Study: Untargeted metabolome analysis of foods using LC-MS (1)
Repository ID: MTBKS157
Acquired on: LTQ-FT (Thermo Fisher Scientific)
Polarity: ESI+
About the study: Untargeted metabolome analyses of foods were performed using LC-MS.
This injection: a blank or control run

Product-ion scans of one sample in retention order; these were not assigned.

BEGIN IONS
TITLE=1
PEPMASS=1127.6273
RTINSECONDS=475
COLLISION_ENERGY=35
1110.458 999
END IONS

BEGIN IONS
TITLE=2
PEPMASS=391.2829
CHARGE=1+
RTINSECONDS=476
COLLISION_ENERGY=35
378.073 531
346.799 552
304.117 140
279.904 999
278.920 238
278.294 56
260.969 325
168.007 204
164.021 42
149.942 357
148.869 494
END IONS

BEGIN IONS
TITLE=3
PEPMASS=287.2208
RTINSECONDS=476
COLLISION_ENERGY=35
269.109 142
268.080 140
257.252 999
245.746 268
243.291 172
225.114 77
222.960 156
174.794 260
163.182 77
END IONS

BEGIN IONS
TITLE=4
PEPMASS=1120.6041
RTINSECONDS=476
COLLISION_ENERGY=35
878.324 774
766.190 999
480.030 577
END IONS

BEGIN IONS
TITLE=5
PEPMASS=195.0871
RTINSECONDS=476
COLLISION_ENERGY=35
177.158 31
163.107 44
137.988 999
132.902 129
111.068 32
109.028 25
END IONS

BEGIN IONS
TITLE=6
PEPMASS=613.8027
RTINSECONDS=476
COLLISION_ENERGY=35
583.756 999
570.368 508
554.341 261
END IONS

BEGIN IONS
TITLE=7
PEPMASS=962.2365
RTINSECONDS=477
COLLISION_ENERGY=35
935.820 613
900.887 999
END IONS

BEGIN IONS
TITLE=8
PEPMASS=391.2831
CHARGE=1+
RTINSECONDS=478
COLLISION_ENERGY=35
375.173 999
346.732 165
166.809 96
150.087 87
149.054 462
END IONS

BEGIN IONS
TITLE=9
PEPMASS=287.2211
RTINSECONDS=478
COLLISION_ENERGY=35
269.328 999
250.811 307
246.721 278
245.772 192
241.256 312
224.929 868
217.118 303
211.062 242
208.891 165
204.171 294
199.170 220
186.908 375
96.899 116
END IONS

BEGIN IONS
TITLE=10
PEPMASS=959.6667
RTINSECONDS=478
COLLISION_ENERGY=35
902.747 999
674.670 504
348.993 996
END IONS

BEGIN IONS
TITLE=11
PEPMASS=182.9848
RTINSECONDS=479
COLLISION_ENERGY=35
159.827 39
141.940 999
122.912 24
END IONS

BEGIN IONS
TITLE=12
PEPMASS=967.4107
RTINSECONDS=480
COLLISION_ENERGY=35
833.824 195
534.140 243
292.468 999
283.749 577
END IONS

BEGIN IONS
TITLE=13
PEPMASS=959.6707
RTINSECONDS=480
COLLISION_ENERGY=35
665.408 999
367.450 173
363.471 192
END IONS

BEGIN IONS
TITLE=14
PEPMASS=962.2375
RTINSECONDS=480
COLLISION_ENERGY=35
947.308 209
776.936 999
324.389 191
257.148 356
END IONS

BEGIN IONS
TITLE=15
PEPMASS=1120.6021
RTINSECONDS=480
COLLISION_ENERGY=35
1056.618 999
739.600 601
650.998 430
END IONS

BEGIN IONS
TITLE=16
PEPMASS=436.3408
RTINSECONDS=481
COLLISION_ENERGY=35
400.637 34
391.087 999
390.102 67
363.517 89
END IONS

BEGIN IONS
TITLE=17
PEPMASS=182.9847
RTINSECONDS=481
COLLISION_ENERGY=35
164.944 24
159.566 57
141.924 999
139.026 23
END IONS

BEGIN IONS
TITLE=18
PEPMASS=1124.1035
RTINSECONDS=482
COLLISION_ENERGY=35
953.271 999
END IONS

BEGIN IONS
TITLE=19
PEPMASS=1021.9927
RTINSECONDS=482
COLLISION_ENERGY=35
891.437 110
890.223 999
870.244 170
END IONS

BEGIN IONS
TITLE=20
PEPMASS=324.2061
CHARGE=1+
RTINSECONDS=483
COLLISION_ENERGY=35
268.228 999
END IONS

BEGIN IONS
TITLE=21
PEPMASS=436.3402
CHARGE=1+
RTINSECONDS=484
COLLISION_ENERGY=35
391.139 999
END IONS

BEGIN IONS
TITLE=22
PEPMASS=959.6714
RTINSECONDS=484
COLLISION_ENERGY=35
499.191 614
433.015 701
362.925 999
END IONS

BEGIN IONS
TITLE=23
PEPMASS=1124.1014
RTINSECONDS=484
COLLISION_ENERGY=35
991.911 886
882.374 999
765.983 355
END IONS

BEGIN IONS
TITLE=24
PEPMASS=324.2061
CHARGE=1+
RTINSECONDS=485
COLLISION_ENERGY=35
279.007 24
268.162 999
212.136 39
END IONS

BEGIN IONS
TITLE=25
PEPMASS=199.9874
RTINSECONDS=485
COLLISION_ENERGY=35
158.910 999
135.145 23
END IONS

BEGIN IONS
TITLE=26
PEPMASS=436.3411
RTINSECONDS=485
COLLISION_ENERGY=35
419.382 21
391.072 999
379.277 158
325.058 26
END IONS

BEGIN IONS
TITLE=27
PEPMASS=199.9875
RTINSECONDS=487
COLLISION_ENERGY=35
158.931 999
68.974 32
END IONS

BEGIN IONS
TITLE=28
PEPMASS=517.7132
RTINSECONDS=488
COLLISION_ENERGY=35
500.255 72
495.343 351
491.940 999
490.699 78
477.120 273
476.289 385
473.512 192
454.689 411
END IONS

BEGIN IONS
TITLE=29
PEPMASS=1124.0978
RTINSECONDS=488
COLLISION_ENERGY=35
768.065 999
END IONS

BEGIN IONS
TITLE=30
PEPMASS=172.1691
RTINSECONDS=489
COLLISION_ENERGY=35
157.172 326
154.947 48
153.985 999
149.055 385
146.936 44
END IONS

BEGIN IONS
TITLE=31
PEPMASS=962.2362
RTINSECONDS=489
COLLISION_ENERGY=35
582.137 999
END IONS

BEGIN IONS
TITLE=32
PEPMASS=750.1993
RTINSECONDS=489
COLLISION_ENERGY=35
704.190 999
594.533 357
297.696 50
END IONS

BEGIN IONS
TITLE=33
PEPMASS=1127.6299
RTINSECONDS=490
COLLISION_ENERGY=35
453.097 999
END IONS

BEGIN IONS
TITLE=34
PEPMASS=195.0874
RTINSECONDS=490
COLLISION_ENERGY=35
177.011 124
167.012 24
165.919 32
153.972 98
151.008 68
138.042 999
133.024 59
122.037 22
88.916 111
END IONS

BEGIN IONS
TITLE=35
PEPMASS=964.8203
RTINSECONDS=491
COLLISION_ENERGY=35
961.930 999
869.609 809
619.819 411
END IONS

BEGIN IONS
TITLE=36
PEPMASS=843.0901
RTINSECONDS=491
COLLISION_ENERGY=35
825.754 562
727.934 999
553.653 383
526.558 227
457.867 59
END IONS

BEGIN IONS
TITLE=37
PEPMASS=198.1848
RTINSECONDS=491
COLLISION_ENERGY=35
180.057 549
156.862 999
154.099 205
139.027 48
135.015 76
128.077 68
125.148 51
121.053 292
111.081 122
107.015 268
96.880 446
95.009 105
82.978 275
78.899 237
END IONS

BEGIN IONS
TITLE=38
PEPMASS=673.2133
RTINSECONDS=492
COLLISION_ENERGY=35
235.288 999
END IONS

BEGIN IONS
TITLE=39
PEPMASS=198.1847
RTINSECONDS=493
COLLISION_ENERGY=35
180.232 138
170.163 99
163.168 446
156.940 671
143.064 126
127.997 272
124.972 643
120.968 206
113.894 166
110.926 246
106.901 991
97.066 999
82.879 299
79.006 91
END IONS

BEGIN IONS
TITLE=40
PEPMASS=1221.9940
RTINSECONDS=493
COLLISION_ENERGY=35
1203.303 66
1091.309 167
1090.142 999
1071.226 24
996.191 40
990.940 22
990.024 221
978.777 90
958.035 96
877.825 90
846.339 24
758.035 75
693.988 115
465.890 27
END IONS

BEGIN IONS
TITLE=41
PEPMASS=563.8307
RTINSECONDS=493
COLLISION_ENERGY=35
554.313 999
493.853 156
236.156 537
END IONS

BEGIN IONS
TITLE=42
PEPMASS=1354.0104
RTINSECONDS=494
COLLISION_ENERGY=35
923.978 999
657.107 526
END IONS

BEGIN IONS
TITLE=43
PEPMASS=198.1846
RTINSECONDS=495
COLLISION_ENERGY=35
181.220 106
180.153 460
177.948 410
174.985 122
167.865 218
156.994 999
121.011 107
114.070 122
111.039 496
107.097 296
97.116 442
84.971 307
72.011 179
68.965 102
END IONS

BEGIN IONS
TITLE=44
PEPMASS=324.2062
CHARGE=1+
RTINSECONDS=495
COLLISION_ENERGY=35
307.187 63
279.799 33
269.156 999
268.167 269
213.069 44
END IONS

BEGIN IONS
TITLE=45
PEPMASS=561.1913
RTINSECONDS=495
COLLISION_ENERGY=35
543.117 136
522.859 55
520.346 70
519.705 324
517.896 999
339.362 551
314.665 77
219.102 478
END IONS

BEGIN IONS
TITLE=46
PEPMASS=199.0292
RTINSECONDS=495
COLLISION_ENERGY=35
181.051 616
171.044 120
157.967 999
152.915 86
128.002 80
114.093 103
111.055 168
107.016 90
98.117 152
96.988 110
95.065 131
82.989 197
80.918 151
68.957 232
END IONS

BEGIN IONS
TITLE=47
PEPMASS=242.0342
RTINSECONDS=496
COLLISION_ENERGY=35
218.186 105
200.919 999
199.162 108
186.103 235
128.918 142
END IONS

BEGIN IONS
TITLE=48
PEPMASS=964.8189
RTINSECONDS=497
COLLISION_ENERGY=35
946.722 999
357.514 294
END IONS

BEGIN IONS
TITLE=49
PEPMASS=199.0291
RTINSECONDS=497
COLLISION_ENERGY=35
181.065 321
163.834 244
160.910 206
157.933 999
138.105 321
128.936 148
120.975 142
115.152 195
113.969 208
111.068 400
99.977 297
81.950 153
72.943 153
64.913 152
END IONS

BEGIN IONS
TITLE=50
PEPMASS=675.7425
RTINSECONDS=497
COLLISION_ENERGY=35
253.359 999
245.853 310
END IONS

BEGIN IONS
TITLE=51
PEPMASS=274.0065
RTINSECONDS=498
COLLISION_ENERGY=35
256.211 851
255.176 462
251.074 506
246.949 138
233.087 999
227.885 207
218.102 278
175.145 189
157.015 91
149.193 101
137.134 64
134.986 42
END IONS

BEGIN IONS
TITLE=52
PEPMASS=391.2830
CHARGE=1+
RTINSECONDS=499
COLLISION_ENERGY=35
364.971 69
363.763 270
351.036 252
347.985 48
279.875 999
278.927 807
260.746 466
252.261 165
168.055 217
150.102 813
END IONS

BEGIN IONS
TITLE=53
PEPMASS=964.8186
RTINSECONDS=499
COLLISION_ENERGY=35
964.333 999
END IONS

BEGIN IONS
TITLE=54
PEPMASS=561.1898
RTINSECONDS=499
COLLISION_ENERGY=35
552.159 731
532.723 234
532.054 999
522.608 133
434.448 413
304.898 322
END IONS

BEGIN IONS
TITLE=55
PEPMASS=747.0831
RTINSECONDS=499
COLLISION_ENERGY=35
727.512 999
700.673 144
609.887 292
475.162 280
415.655 731
END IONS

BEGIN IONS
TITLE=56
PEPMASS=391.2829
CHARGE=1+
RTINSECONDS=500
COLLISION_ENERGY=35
346.736 89
280.037 999
261.709 206
246.307 73
167.928 75
149.995 330
END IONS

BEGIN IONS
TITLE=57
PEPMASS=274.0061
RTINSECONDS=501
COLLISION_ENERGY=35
256.047 351
232.922 999
231.066 203
228.002 422
218.150 237
216.972 202
213.202 180
212.097 125
192.209 205
188.901 808
176.897 219
149.046 113
122.840 160
101.068 120
END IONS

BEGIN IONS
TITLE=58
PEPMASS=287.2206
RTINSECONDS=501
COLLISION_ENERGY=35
266.891 230
265.912 999
199.011 317
171.192 481
131.017 133
END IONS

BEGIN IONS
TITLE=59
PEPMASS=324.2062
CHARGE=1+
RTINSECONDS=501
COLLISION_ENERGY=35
307.067 95
283.957 79
269.219 999
268.075 464
244.206 51
185.135 82
149.108 21
END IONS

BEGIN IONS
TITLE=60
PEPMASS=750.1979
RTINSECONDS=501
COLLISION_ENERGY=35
710.683 999
663.440 281
469.655 878
END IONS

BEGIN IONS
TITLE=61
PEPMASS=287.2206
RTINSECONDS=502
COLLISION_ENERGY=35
268.867 999
250.915 168
247.073 235
241.222 364
231.148 410
224.129 223
223.087 263
199.061 601
175.064 198
173.069 76
163.044 197
156.945 62
124.984 100
121.151 352
END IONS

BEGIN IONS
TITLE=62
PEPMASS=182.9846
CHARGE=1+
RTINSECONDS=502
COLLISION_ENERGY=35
141.840 999
END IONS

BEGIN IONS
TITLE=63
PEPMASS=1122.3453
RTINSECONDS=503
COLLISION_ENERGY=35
1105.270 37
1079.868 88
991.839 60
991.056 194
990.026 999
890.226 119
879.259 125
877.858 135
782.976 33
777.892 45
766.280 107
555.630 61
430.195 33
414.073 36
END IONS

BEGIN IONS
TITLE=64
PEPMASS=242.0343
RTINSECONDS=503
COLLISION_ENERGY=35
226.947 43
223.907 30
210.189 97
200.864 999
185.959 89
185.226 63
174.927 26
172.111 93
171.207 85
158.144 21
153.903 111
END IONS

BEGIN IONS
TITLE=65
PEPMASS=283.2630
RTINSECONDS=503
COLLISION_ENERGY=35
264.722 306
255.042 150
248.788 199
247.198 803
242.018 399
241.215 999
236.793 90
221.171 215
213.037 642
181.004 81
176.841 100
169.186 183
151.150 273
93.041 97
END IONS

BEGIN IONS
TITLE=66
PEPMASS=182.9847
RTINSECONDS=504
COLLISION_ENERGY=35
141.903 999
END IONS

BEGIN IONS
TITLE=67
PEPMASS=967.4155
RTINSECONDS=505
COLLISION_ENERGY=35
867.302 475
823.915 999
687.996 256
291.328 567
END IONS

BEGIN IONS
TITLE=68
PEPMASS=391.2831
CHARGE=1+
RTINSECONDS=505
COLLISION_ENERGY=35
383.661 129
381.803 339
374.291 93
351.009 191
297.114 87
279.976 999
278.819 265
261.825 119
243.126 85
207.057 107
191.116 83
167.854 142
149.945 260
148.916 927
END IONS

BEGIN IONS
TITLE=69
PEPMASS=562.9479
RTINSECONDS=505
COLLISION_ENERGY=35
558.857 999
546.158 104
535.191 583
515.178 123
END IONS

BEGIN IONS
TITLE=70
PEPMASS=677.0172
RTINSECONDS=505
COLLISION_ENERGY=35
667.962 999
633.781 136
579.081 397
354.614 104
END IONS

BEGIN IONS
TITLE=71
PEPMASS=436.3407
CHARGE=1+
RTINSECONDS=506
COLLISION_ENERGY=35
417.883 44
408.935 41
399.738 24
394.910 37
391.059 999
381.192 27
279.141 33
END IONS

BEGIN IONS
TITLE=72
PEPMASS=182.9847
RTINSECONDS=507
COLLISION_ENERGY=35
159.770 47
141.885 999
END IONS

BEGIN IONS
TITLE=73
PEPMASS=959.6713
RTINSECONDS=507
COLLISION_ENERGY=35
946.367 199
787.161 342
537.181 237
528.189 907
338.244 163
276.229 999
END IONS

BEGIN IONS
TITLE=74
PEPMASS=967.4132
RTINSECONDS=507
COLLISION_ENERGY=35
910.305 229
838.832 999
776.042 108
406.961 80
257.224 67
END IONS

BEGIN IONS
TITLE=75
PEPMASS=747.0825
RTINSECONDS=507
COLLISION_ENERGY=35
710.696 793
700.897 887
646.857 999
END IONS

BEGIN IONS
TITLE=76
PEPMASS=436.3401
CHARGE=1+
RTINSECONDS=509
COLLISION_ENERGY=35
391.823 33
390.961 999
347.965 36
END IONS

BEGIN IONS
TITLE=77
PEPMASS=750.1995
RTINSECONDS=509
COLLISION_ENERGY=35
736.878 410
735.751 117
663.064 104
609.818 999
276.964 223
END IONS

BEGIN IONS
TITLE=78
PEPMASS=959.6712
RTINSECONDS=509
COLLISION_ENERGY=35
943.498 189
590.977 999
END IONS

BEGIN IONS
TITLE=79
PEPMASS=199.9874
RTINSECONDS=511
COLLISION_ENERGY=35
158.816 999
END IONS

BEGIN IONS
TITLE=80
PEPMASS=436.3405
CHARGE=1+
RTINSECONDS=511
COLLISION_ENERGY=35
390.914 999
375.432 146
360.860 28
238.010 60
END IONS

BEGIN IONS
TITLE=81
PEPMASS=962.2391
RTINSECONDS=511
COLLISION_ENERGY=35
936.210 486
505.956 999
END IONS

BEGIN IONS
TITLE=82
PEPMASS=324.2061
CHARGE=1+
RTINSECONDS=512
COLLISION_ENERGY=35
268.180 999
212.077 25
END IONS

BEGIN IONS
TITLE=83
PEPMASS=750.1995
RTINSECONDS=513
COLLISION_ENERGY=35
711.608 639
703.638 685
576.091 999
355.334 764
212.125 327
END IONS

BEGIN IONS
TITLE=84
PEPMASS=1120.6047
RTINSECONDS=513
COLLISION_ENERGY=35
1052.713 607
990.142 81
930.848 63
890.176 313
766.286 277
566.587 999
END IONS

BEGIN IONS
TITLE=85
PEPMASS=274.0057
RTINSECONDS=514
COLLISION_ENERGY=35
256.157 902
255.288 999
253.100 397
251.967 239
251.086 299
232.819 702
201.240 291
199.923 204
189.060 215
185.100 174
178.167 132
175.033 110
169.072 101
148.886 354
END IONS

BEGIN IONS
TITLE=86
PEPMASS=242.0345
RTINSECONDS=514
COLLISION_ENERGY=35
227.222 60
213.908 62
206.115 85
200.968 999
185.111 245
166.853 43
154.025 27
75.003 39
END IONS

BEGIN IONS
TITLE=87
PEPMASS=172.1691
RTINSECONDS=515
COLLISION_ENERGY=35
154.070 92
130.894 999
END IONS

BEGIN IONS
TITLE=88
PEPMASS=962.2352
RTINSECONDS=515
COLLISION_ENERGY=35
945.626 86
881.548 60
825.332 999
726.739 143
665.630 455
552.094 99
END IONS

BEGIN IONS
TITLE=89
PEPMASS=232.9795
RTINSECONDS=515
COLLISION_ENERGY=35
217.876 64
209.877 125
191.870 999
176.943 23
END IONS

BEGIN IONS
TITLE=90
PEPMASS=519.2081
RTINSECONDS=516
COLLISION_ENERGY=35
503.121 348
502.397 130
501.539 289
490.833 119
483.811 408
478.031 85
475.524 223
471.935 338
431.203 166
421.946 189
283.235 333
280.986 999
258.774 47
END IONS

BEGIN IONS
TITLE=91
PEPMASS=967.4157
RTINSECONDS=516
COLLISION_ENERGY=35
936.128 999
876.159 314
427.891 310
END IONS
